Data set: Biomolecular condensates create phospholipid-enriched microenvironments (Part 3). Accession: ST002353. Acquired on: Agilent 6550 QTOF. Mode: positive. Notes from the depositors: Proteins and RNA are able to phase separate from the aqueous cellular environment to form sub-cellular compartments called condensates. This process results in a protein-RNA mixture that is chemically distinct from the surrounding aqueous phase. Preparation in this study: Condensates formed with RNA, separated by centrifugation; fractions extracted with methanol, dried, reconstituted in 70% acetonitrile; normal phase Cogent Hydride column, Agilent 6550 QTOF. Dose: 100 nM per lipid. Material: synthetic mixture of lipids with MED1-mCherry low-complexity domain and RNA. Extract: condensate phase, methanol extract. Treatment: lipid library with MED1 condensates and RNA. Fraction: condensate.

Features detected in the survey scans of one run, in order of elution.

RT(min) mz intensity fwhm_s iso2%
1.95 155.071 1.3e4 18 -
1.95 355.231 1.2e4 27 -
1.95 369.301 1.2e4 28 -
1.95 181.048 1.1e4 15 -
1.95 281.209 1.1e4 11 -
1.95 185.117 1.1e4 24 -
1.95 363.362 1.1e4 26 -
1.95 629.152 1.1e4 5 -
1.95 358.296 1.0e4 26 -
1.95 157.086 9.7e3 18 -
1.95 269.176 9.4e3 4 -
1.96 165.054 4.1e4 56 -
1.96 269.247 3.5e4 27 -
1.96 353.233 3.4e4 30 -
1.96 335.330 3.3e4 20 -
1.96 227.199 3.2e4 33 -
1.96 227.164 3.1e4 28 -
1.96 297.242 3.1e4 67 -
1.96 255.231 3.0e4 30 -
1.96 283.226 2.8e4 63 -
1.96 391.284 2.8e4 55 -
1.96 299.258 2.7e4 34 -
1.96 207.065 2.7e4 49 -
1.96 173.083 2.6e4 23 -
1.96 195.136 2.6e4 32 -
1.96 273.171 2.5e4 23 -
1.96 213.149 2.5e4 63 -
1.96 239.155 2.5e4 11 -
1.96 285.242 2.4e4 28 -
1.96 291.263 2.4e4 32 -
1.96 257.175 2.4e4 26 -
1.96 272.222 2.3e4 24 -
1.96 313.157 2.2e4 12 -
1.96 313.237 2.2e4 49 -
1.96 299.222 2.1e4 26 -
1.96 311.294 2.1e4 36 -
1.96 327.289 2.1e4 39 -
1.96 323.186 1.9e4 39 -
1.96 370.259 1.9e4 38 -
1.96 236.165 1.9e4 45 -
1.96 243.159 1.8e4 28 -
1.96 229.143 1.8e4 27 -
1.96 246.171 1.7e4 18 -
1.96 111.044 1.6e4 22 -
1.96 217.107 1.6e4 20 -
1.96 327.254 1.6e4 35 -
1.96 163.075 1.6e4 22 -
1.96 349.346 1.6e4 34 -
1.96 277.249 1.6e4 28 -
1.96 267.229 1.5e4 32 -
1.96 289.250 1.5e4 18 -
1.96 301.209 1.5e4 22 -
1.96 169.086 1.5e4 29 -
1.96 256.263 1.5e4 12 -
1.96 161.096 1.4e4 20 -
1.96 192.086 1.4e4 10 -
1.96 259.157 1.4e4 30 -
1.96 211.169 1.4e4 26 -
1.96 342.304 1.4e4 30 -
1.96 121.051 1.4e4 33 -
1.96 332.184 1.4e4 6 -
1.96 199.096 1.4e4 21 -
1.96 300.256 1.3e4 23 -
1.96 253.179 1.3e4 32 -
1.96 353.305 1.2e4 31 -
1.96 243.196 1.2e4 25 -
1.96 225.184 1.2e4 29 -
1.96 227.128 1.2e4 31 -
1.96 195.102 1.2e4 13 -
1.96 328.287 1.2e4 27 -
1.96 205.086 1.2e4 10 -
1.96 283.188 1.1e4 25 -
1.96 265.253 1.1e4 6 -
1.96 374.290 1.1e4 26 -
1.96 370.333 1.1e4 29 -
1.96 235.169 1.1e4 31 -
1.96 274.202 1.1e4 23 -
1.96 353.340 1.1e4 27 -
1.96 261.241 1.1e4 8 -
1.96 153.091 1.1e4 28 -
1.96 298.277 1.1e4 24 -
1.96 252.240 1.0e4 5 -
1.96 200.129 1.0e4 8 -
1.96 383.318 9.8e3 27 -
1.96 193.122 9.7e3 27 -
1.96 700.556 9.3e3 4 -
1.98 269.211 3.4e4 64 -
1.98 230.175 3.3e4 35 -
1.98 241.215 3.2e4 27 -
1.98 371.314 2.9e4 48 -
1.98 283.264 2.5e4 39 -
1.98 285.207 2.3e4 54 -
1.98 271.191 2.2e4 59 -
1.98 271.226 2.2e4 33 -
1.98 213.184 2.2e4 36 -
1.98 342.225 1.9e4 37 -
1.98 267.195 1.9e4 37 -
1.98 325.273 1.9e4 39 -
1.98 307.202 1.7e4 32 -
1.98 267.158 1.6e4 21 -
